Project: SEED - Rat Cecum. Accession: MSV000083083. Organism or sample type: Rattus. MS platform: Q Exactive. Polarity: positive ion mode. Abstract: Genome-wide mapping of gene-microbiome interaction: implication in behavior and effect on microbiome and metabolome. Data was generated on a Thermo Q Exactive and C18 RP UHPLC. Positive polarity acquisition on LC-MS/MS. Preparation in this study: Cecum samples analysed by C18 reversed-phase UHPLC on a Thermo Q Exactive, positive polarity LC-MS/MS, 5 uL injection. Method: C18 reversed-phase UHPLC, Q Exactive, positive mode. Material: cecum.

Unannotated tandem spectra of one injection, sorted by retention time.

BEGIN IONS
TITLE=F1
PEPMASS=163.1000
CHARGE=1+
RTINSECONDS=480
163.0979 999
113.9637 608
72.9373 199
131.9743 156
90.9477 105
122.0711 47
105.0335 37
107.0855 30
136.0866 27
81.0701 22
END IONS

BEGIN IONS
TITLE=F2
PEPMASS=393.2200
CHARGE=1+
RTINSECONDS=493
329.1767 999
347.1888 436
309.1497 279
311.1663 250
307.1353 188
327.1624 145
330.1823 103
309.1198 42
352.1940 37
95.9434 28
END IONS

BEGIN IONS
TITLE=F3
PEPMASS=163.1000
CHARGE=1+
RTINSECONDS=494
163.0976 999
113.9637 661
131.9740 226
72.9373 168
122.0709 80
90.9476 46
105.0332 44
123.0788 44
140.9721 36
136.0862 26
END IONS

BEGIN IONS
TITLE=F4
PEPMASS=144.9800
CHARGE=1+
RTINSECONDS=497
121.9661 999
62.9294 183
103.9555 114
144.9821 48
END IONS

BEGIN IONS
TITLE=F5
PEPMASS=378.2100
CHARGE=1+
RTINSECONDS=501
355.1938 999
337.1827 973
335.1666 482
338.1850 193
356.1953 100
72.9373 75
333.1505 73
353.1780 70
237.0578 56
118.0443 55
END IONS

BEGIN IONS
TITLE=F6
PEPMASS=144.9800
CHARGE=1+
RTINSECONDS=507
121.9661 999
62.9294 178
103.9555 113
144.9819 39
120.9648 25
END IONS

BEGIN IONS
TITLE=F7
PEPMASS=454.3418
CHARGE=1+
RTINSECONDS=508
454.3418 999
172.0491 139
230.1994 67
334.0665 64
87.9773 62
78.9969 58
154.9015 57
END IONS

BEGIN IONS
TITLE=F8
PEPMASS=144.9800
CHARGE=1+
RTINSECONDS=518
121.9661 999
62.9294 213
103.9556 131
144.9819 40
END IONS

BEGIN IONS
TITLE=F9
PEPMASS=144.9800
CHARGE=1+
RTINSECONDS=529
121.9661 999
62.9294 200
103.9555 119
144.9820 46
END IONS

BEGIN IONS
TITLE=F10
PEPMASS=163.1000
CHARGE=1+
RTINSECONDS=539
163.0977 999
113.9636 514
131.9743 165
72.9374 134
122.0712 94
90.9476 55
105.0331 51
123.0787 24
123.0916 21
136.0868 20
END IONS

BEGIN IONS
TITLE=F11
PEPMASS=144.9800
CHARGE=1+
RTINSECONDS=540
121.9662 999
62.9295 205
103.9556 120
144.9822 39
120.9648 23
END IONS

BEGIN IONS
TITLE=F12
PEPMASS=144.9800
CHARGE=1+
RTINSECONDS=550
121.9662 999
62.9295 230
103.9556 125
144.9821 30
120.9647 25
END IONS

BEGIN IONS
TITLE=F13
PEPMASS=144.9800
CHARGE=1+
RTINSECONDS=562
121.9662 999
62.9295 201
103.9556 104
144.9825 34
120.9650 20
END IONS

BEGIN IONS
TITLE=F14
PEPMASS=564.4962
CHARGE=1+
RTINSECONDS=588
564.4956 999
282.2793 731
310.3103 704
309.3271 169
281.2947 155
299.3029 118
327.3377 109
386.2746 80
120.9946 76
239.0568 69
END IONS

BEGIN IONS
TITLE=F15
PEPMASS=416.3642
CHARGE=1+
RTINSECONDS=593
151.0754 999
416.3648 595
191.1065 251
150.0677 185
152.0814 85
177.0910 61
164.0831 29
205.1219 20
END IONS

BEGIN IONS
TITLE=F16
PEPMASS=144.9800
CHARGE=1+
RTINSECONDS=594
121.9661 999
62.9294 197
103.9556 150
144.9820 44
END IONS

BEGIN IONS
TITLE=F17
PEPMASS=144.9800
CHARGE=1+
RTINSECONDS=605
121.9661 999
62.9294 204
103.9555 113
144.9824 40
END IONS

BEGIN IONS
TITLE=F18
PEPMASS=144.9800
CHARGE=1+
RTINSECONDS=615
121.9662 999
62.9295 164
103.9557 141
144.9822 71
END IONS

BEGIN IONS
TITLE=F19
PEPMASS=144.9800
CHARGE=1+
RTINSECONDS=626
121.9661 999
62.9295 145
103.9556 108
144.9820 24
END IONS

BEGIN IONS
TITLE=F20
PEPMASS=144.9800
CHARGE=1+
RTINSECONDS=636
121.9660 999
62.9295 161
103.9554 144
144.9819 54
END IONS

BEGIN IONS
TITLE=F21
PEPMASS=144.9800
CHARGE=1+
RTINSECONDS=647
121.9661 999
62.9295 182
103.9557 117
END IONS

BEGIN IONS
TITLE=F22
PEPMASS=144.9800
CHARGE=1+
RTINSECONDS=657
121.9661 999
62.9295 177
103.9556 120
144.9822 32
END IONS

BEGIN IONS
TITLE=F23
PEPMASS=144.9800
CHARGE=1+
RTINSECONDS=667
121.9661 999
62.9294 143
103.9555 130
144.9822 32
END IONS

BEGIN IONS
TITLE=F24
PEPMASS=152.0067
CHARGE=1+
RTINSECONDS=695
88.0044 999
97.0097 576
115.9642 274
89.0021 144
111.0202 112
133.9749 85
100.0138 78
END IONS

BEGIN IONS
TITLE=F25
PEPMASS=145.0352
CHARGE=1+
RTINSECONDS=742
122.0192 999
121.9660 276
84.9599 122
97.0077 64
62.9295 47
103.9557 38
126.9554 30
104.0087 24
102.9703 22
END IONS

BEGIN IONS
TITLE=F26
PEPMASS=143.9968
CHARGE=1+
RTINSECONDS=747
84.9598 999
122.0191 501
120.0235 473
102.9702 174
121.9660 162
97.0076 127
102.9482 53
102.0130 51
120.9807 47
78.9972 38
END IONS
